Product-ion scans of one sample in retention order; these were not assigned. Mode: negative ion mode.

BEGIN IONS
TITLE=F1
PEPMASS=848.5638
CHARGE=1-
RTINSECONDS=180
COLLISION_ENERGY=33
59.014 3
61.988 10
78.959 4
201.071 6
202.079 100
203.086 55
255.232 4
303.232 5
442.653 3
791.539 4
848.555 16
END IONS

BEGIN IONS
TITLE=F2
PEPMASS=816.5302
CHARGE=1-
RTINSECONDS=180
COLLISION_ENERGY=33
53.919 3
59.014 22
61.989 7
78.959 17
168.044 9
201.071 6
202.079 97
203.087 53
224.069 4
253.218 14
255.233 88
259.243 10
269.311 4
279.233 56
281.249 8
303.233 100
480.310 8
600.616 4
742.540 41
764.530 6
766.539 89
816.542 73
END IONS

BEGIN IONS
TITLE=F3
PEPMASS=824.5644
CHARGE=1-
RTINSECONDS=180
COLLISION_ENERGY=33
55.936 3
59.014 6
61.988 8
78.959 7
101.088 3
201.071 4
202.079 100
203.087 57
255.234 7
256.237 6
303.232 26
304.236 10
380.301 4
750.542 13
767.543 15
824.567 64
END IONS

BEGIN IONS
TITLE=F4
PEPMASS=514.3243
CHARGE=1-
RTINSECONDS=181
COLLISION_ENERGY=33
61.988 100
202.079 7
203.086 4
514.324 27
END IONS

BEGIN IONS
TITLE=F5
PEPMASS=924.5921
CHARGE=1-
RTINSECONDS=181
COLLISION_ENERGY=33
59.014 16
61.988 100
116.972 5
119.947 5
141.017 15
143.991 55
201.070 3
202.079 64
202.103 3
203.086 32
217.782 2
512.969 2
607.524 2
END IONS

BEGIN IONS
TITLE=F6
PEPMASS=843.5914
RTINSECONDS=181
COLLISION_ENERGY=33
59.014 2
61.988 100
202.079 13
203.087 7
255.232 3
279.232 2
303.234 3
304.237 2
305.247 3
306.251 2
769.553 5
END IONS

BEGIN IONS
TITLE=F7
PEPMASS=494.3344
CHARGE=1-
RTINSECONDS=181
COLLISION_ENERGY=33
59.014 60
61.988 7
155.074 3
201.071 3
202.079 100
203.087 52
426.471 3
435.359 22
452.331 31
461.180 3
486.562 3
END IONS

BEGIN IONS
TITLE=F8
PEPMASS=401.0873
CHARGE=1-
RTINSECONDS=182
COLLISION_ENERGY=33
59.014 10
61.988 2
121.030 100
181.065 5
202.079 30
203.087 15
217.003 11
225.056 6
236.971 3
313.072 38
313.118 2
357.061 7
401.087 96
END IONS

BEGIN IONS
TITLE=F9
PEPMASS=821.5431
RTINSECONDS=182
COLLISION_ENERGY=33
61.988 25
78.960 4
122.924 3
136.050 3
201.074 4
202.079 100
203.087 49
255.233 3
303.233 7
326.137 3
339.389 3
502.679 3
764.518 6
774.873 3
821.548 29
END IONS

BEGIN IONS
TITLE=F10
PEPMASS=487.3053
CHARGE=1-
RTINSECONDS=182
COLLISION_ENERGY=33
59.014 1
61.988 2
81.950 1
94.884 1
146.966 1
201.070 1
202.079 15
203.086 9
301.313 1
391.286 1
487.305 100
END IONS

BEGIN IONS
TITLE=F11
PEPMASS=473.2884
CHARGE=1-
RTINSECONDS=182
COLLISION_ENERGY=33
59.014 5
61.988 5
202.079 64
203.086 30
205.158 2
334.752 2
345.277 7
355.265 3
391.285 63
391.349 4
473.286 100
END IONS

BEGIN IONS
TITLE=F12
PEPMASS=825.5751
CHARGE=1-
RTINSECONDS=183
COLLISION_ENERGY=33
59.014 19
61.988 3
65.027 3
78.959 11
168.043 4
201.071 6
202.079 100
203.086 52
241.217 22
255.234 6
259.246 3
279.232 11
281.248 5
303.233 49
305.249 8
307.136 3
321.374 3
515.461 3
607.498 4
752.526 45
766.541 5
769.562 6
END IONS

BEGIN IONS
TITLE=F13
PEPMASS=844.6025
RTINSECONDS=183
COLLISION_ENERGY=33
59.014 17
61.988 100
78.959 9
141.017 4
168.044 4
202.079 42
203.086 27
255.233 6
256.237 3
279.233 21
280.236 8
281.248 40
282.251 3
283.263 6
303.233 2
305.248 10
306.252 7
307.257 4
770.566 33
794.575 2
END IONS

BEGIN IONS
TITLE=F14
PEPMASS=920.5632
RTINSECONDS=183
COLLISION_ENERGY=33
59.014 35
61.989 8
86.926 4
126.981 3
141.017 46
201.071 4
202.079 100
203.087 50
231.195 3
269.812 4
555.222 3
580.690 3
612.069 4
858.677 3
END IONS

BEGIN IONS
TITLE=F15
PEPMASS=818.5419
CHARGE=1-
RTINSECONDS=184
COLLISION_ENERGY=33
59.014 5
61.988 100
78.959 5
127.831 3
168.042 3
202.057 3
202.079 84
203.087 45
255.234 13
256.236 9
279.233 14
280.237 12
281.248 19
282.252 11
287.860 3
305.249 16
306.251 10
564.767 3
648.299 3
745.559 12
767.543 4
769.557 18
END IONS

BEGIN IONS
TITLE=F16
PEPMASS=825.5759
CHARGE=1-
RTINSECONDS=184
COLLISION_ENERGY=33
59.014 8
61.988 5
72.053 3
78.959 7
168.042 3
202.079 100
203.086 54
241.218 7
255.236 4
279.232 20
280.236 5
303.232 20
305.248 13
306.251 7
732.682 3
752.534 21
766.536 6
769.557 12
END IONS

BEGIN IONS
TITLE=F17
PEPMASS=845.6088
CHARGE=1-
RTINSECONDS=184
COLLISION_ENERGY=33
59.014 5
61.988 100
78.959 3
202.079 24
203.087 13
279.233 8
280.237 5
281.249 8
282.252 4
283.264 2
771.571 8
END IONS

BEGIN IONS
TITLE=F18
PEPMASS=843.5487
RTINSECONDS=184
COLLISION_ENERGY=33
59.014 18
61.988 100
78.959 11
168.043 5
202.079 34
203.086 16
224.069 3
255.233 14
256.236 7
279.232 28
280.236 20
281.248 17
282.252 9
305.248 35
306.252 23
768.552 4
769.557 48
END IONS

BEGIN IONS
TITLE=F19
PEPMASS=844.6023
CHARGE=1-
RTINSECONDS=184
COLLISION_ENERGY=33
59.014 26
61.988 100
78.959 13
141.017 2
168.043 6
202.079 67
203.087 36
224.069 3
253.218 3
255.233 13
256.236 4
279.233 51
280.237 12
281.249 58
282.252 6
283.263 15
305.250 13
306.253 10
307.261 9
769.564 5
770.565 61
844.593 43
END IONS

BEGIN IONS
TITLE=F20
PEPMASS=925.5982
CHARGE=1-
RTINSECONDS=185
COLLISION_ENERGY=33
54.070 3
59.014 79
60.017 3
61.988 61
66.968 3
116.997 3
141.017 88
142.021 9
143.992 33
162.949 3
169.165 3
202.079 100
203.087 53
258.047 3
406.242 3
520.945 3
END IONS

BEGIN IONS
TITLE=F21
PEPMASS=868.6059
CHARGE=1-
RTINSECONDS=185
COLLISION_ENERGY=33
52.050 3
53.909 3
59.014 6
61.988 7
75.875 3
78.959 3
92.882 3
202.079 100
202.103 4
203.086 47
279.233 5
281.251 5
283.264 4
303.232 4
305.249 9
331.267 3
432.382 3
794.567 12
868.593 5
END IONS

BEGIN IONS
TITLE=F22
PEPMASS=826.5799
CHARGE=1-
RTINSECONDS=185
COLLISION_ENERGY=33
59.014 4
61.988 3
78.959 4
147.194 3
202.079 100
203.086 51
279.233 11
280.241 3
281.248 4
303.234 8
305.248 7
395.398 3
451.328 3
553.452 3
752.540 10
769.563 5
826.574 26
END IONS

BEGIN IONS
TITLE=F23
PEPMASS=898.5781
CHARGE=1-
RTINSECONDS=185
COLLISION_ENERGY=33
59.014 100
61.988 9
116.929 5
116.973 10
141.017 98
143.992 2
201.071 2
202.079 59
203.086 32
279.236 2
358.320 2
898.568 3
END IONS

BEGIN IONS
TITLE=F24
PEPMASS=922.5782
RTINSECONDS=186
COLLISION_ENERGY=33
59.014 47
61.988 7
75.065 3
141.017 61
202.079 100
203.087 56
226.233 3
420.000 3
529.977 3
END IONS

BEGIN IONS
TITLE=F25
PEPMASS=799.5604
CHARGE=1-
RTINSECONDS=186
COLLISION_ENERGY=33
78.959 4
201.071 4
202.079 100
203.086 51
253.216 6
255.233 14
279.233 35
281.249 8
397.036 3
742.536 23
799.558 59
END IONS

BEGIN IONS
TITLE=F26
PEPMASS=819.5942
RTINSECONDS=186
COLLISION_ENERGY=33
59.014 5
61.988 100
78.959 3
202.079 20
203.087 11
255.233 7
256.236 4
279.232 4
281.248 13
282.252 8
745.555 10
END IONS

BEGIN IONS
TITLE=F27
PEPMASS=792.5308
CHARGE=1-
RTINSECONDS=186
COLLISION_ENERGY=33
59.014 6
61.988 21
78.959 12
112.989 3
168.043 6
190.864 3
201.071 5
202.079 98
203.087 52
224.069 4
253.217 19
254.220 5
255.233 49
277.218 6
279.233 100
281.248 13
305.248 4
718.531 7
740.527 11
742.537 70
742.689 6
792.529 64
END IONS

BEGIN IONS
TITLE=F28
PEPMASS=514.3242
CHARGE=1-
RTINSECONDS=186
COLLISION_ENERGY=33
61.988 100
202.079 14
203.087 7
514.325 27
END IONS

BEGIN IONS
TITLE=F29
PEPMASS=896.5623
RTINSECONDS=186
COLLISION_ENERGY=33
59.014 70
61.988 6
141.017 100
201.071 5
202.079 84
203.086 48
218.797 2
END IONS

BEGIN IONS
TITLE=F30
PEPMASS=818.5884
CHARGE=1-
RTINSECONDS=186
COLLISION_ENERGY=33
61.988 100
202.079 54
203.087 28
281.248 3
END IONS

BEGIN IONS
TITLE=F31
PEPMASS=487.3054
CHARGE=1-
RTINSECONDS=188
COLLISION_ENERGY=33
61.988 15
94.981 2
146.967 6
201.071 5
202.079 100
202.103 4
203.086 60
391.280 3
417.216 2
487.306 42
END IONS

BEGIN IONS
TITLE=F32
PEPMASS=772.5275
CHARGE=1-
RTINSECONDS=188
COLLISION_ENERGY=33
78.959 2
201.071 3
202.079 100
203.086 47
209.811 2
253.217 3
327.236 2
772.527 22
END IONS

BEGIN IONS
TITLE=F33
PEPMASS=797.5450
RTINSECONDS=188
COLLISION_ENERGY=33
61.988 5
85.995 3
201.071 5
202.079 100
202.103 3
203.086 54
255.232 3
279.232 3
607.516 3
721.473 3
797.545 13
END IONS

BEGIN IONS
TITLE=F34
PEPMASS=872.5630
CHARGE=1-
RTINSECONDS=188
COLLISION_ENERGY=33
58.892 3
59.014 69
61.988 6
116.973 7
140.948 2
141.017 85
143.991 4
201.071 4
202.079 100
202.103 4
203.086 60
255.234 3
872.569 3
END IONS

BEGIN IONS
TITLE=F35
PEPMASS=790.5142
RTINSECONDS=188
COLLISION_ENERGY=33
59.014 33
61.988 6
78.959 10
168.043 5
202.079 49
203.086 25
224.069 3
227.202 14
253.217 100
254.221 3
255.233 71
279.234 5
281.248 15
480.307 3
716.522 84
740.523 3
END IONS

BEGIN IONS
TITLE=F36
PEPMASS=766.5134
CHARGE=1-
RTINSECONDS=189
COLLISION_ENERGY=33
61.988 9
68.025 2
78.959 4
201.071 4
202.054 3
202.079 100
203.086 56
227.202 4
245.166 2
253.217 30
255.233 22
279.234 5
281.250 5
303.235 3
402.728 2
414.233 2
714.512 4
716.523 24
766.519 35
END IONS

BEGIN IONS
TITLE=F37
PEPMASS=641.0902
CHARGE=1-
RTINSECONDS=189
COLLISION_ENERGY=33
59.014 2
61.988 6
94.997 15
105.017 4
155.015 3
173.024 3
201.071 4
202.079 100
203.086 52
217.002 4
253.073 2
543.053 24
625.058 3
641.081 4
END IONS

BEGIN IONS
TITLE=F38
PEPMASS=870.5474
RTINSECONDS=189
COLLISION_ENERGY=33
59.014 29
61.988 7
78.960 2
141.017 36
201.071 6
202.079 100
202.103 3
203.087 57
213.945 2
243.179 2
423.754 2
439.336 2
END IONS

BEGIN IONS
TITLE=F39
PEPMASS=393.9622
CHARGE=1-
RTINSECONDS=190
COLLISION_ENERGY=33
59.014 45
61.988 8
174.992 17
202.079 100
203.086 53
217.003 80
217.028 6
218.007 5
393.961 13
END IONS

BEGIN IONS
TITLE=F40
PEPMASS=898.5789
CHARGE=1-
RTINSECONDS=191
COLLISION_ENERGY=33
59.014 16
61.989 4
141.018 15
201.071 4
202.079 100
203.087 51
609.912 3
END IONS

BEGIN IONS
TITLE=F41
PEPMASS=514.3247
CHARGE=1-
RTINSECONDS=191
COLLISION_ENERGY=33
59.014 3
61.988 100
202.079 60
203.086 27
514.323 21
END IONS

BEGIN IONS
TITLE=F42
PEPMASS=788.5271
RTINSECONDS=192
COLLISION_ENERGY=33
59.014 7
61.988 7
78.959 6
87.106 3
146.966 6
154.072 3
177.212 3
202.079 100
203.086 51
227.202 8
253.217 10
263.831 3
279.233 9
281.249 17
283.240 3
294.067 3
327.234 7
510.506 3
714.507 12
788.524 50
END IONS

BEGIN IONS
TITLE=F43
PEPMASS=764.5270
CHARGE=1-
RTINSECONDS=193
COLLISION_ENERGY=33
59.014 9
61.988 3
78.959 10
84.948 4
140.012 5
146.966 3
202.079 100
203.087 50
227.201 19
255.232 20
281.248 20
303.232 37
690.510 19
764.527 89
END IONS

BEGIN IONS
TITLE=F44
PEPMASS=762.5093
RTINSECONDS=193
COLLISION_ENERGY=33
59.014 11
61.988 5
78.959 13
140.012 6
196.039 3
201.071 5
202.054 3
202.079 98
202.103 3
203.087 57
227.202 11
253.217 10
255.233 26
281.248 3
283.243 7
288.151 3
303.233 10
327.236 13
525.768 3
688.496 9
762.510 100
END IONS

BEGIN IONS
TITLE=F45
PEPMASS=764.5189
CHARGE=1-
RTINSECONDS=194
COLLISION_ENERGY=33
59.014 3
61.988 6
78.959 6
84.901 3
122.919 3
140.012 3
201.072 5
202.079 100
203.086 45
207.979 3
227.202 9
255.233 11
279.234 3
281.249 9
303.232 16
607.366 3
607.495 3
614.638 3
690.507 9
764.525 55
END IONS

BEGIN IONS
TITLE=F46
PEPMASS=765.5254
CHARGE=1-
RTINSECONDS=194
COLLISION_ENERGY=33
59.014 3
61.988 9
195.931 3
201.071 4
202.079 100
202.103 5
203.087 50
227.203 5
255.231 3
261.188 3
303.232 5
304.239 4
448.191 3
653.442 3
691.511 3
722.743 3
765.526 24
END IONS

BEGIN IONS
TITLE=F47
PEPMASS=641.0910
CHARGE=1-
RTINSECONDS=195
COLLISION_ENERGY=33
61.988 7
94.997 18
133.013 3
161.207 3
173.026 5
201.071 4
202.079 100
202.103 5
203.086 50
543.055 28
641.087 5
END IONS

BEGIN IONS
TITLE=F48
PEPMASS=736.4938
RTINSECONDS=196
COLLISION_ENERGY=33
61.989 6
78.959 4
92.906 2
136.008 8
163.019 4
174.162 2
202.054 3
202.079 100
203.050 3
203.086 56
206.910 3
227.201 6
253.217 4
257.778 2
303.232 12
349.023 4
523.720 4
590.182 2
662.469 3
736.494 27
END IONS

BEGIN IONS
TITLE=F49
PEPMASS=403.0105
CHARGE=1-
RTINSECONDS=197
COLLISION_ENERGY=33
59.014 12
61.989 6
80.965 15
136.007 100
163.018 76
174.993 3
183.993 3
201.071 4
202.079 97
203.087 46
216.927 3
217.003 15
260.908 3
260.986 13
263.871 2
293.998 7
321.008 91
375.953 3
403.010 8
END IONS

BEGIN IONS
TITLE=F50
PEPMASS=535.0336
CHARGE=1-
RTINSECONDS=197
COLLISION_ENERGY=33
61.988 6
80.965 12
136.007 99
146.966 6
163.018 100
202.079 52
203.087 25
247.997 3
322.015 4
349.025 89
535.033 6
END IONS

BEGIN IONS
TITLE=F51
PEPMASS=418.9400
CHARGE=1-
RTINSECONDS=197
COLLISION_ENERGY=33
80.965 12
136.007 100
163.018 76
163.896 3
172.862 3
201.070 2
202.079 49
203.087 26
254.915 23
281.926 5
321.007 4
355.952 11
391.931 3
418.940 83
END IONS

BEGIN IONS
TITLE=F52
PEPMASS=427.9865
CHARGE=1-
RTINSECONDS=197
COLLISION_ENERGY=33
59.014 3
61.988 23
79.958 3
80.965 10
122.976 3
136.007 61
163.018 22
167.837 3
181.909 3
201.073 5
202.058 3
202.079 100
202.103 3
203.086 53
236.869 3
263.961 16
290.796 2
317.734 3
337.980 6
373.964 26
400.975 27
427.987 75
END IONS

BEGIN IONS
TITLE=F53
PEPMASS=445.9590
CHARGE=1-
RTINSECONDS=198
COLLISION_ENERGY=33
61.988 19
79.957 3
80.965 16
136.007 100
163.018 50
202.079 40
203.086 24
281.934 19
308.946 4
355.952 38
358.947 3
382.961 5
418.948 3
445.959 95
END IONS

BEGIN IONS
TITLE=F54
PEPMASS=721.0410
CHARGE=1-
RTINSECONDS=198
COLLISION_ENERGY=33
61.989 6
80.965 10
136.007 100
146.966 5
163.018 96
202.079 59
203.087 29
247.997 8
322.014 3
349.026 76
518.981 2
535.035 6
721.040 18
END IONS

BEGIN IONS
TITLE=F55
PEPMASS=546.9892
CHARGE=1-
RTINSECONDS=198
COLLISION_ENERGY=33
80.965 12
112.925 3
136.007 76
156.857 3
163.018 50
201.070 3
202.079 100
203.086 53
355.953 16
546.989 49
END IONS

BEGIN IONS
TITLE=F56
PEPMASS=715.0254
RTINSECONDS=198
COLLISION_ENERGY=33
61.989 8
80.965 8
98.946 3
136.007 56
163.018 35
202.079 100
203.086 57
253.217 9
279.234 4
281.249 6
288.110 3
299.945 4
326.957 6
337.982 3
349.026 11
373.966 4
427.985 6
447.987 3
474.994 9
502.003 10
529.015 26
715.023 12
END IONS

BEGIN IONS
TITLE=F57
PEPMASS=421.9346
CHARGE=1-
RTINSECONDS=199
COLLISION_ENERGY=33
61.988 4
63.892 3
80.965 7
136.008 28
163.018 19
164.023 4
201.071 4
202.054 4
202.079 100
203.086 58
257.910 7
421.933 16
END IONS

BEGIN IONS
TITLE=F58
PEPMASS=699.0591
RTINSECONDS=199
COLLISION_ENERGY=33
61.989 13
88.985 3
136.007 17
163.018 17
201.071 7
202.055 5
202.079 100
203.087 55
225.928 4
293.838 3
299.946 7
326.958 13
349.026 6
535.034 8
END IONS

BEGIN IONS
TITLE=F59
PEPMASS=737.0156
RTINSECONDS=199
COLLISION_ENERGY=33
61.989 12
90.005 3
136.008 18
163.018 10
201.072 4
202.056 3
202.079 100
203.087 46
237.109 3
349.027 10
607.531 4
619.655 4
END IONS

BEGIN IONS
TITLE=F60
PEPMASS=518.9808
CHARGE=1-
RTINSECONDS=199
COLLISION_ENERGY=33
61.988 18
136.008 12
146.966 15
163.019 10
201.071 5
201.815 3
202.055 3
202.079 100
203.086 49
231.943 3
247.998 7
250.013 3
275.206 3
END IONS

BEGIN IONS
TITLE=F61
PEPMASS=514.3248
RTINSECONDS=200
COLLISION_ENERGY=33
61.988 59
136.007 3
163.101 3
201.071 3
202.054 4
202.079 100
203.086 51
203.207 3
220.216 3
228.272 3
292.729 3
298.308 3
514.324 11
END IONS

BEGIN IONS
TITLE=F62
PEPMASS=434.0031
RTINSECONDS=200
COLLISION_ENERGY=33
61.989 11
136.007 14
146.966 4
154.096 3
163.018 15
202.079 100
203.087 54
247.997 13
337.674 3
END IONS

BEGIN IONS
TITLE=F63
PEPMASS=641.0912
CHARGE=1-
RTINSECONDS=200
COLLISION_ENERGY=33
61.989 6
80.115 3
93.002 4
94.997 18
110.875 3
128.873 3
171.136 3
173.026 3
202.079 100
203.087 44
348.251 3
543.056 30
615.653 3
625.070 4
641.091 9
END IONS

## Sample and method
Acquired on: Thermo Orbitrap Exploris 120
Run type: pooled QC
Run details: material: Colon; chromatography: HILIC; ACQUITY UPLC BEH Amide (150 x 2.1 mm, 1.7 μm)
Title: The colon tissues from TIGARf/f mice,DSS-induced TIGARf/f mice,TIGARf/fVil1-Cre mice and DSS-induced TIGARf/fVil1-Cre mice
